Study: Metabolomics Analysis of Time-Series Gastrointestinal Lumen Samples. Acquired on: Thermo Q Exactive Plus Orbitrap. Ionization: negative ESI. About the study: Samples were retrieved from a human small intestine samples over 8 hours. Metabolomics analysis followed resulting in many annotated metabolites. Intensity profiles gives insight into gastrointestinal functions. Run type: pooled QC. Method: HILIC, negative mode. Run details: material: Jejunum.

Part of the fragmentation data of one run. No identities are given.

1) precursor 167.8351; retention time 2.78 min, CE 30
* 132.866;100
* 167.835;21

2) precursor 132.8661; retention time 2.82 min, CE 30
* 57.417;1
* 58.350;1
* 67.093;1
* 85.075;1
* 99.177;1
* 132.866;100

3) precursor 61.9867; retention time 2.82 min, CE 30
* 61.987;100

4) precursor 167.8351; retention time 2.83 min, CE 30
* 132.866;100
* 167.835;18

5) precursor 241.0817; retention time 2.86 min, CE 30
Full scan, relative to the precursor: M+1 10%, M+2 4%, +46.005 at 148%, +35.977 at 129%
* 125.034;8
* 151.050;13
* 161.042;11
* 223.126;13
* 241.083;100

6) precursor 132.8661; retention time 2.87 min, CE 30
* 51.764;1
* 132.866;100

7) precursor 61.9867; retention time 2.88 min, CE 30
* 61.987;100

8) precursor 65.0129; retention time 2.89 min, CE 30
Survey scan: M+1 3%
* 51.037;1
* 65.013;100

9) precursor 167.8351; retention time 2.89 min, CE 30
* 132.866;100
* 167.835;20

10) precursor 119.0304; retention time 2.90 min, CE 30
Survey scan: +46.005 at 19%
* 63.004;40
* 101.020;10
* 119.030;100

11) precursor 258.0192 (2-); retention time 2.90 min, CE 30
* 79.956;100
* 190.075;12
* 210.529;86
* 211.030;11
* 218.040;32
* 219.845;3
* 221.841;9
* 258.019;72
* 421.058;4
* 435.073;13
* 436.081;9

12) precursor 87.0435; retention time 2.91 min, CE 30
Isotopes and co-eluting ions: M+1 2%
* 51.283;8
* 51.663;8
* 64.172;8
* 87.043;100
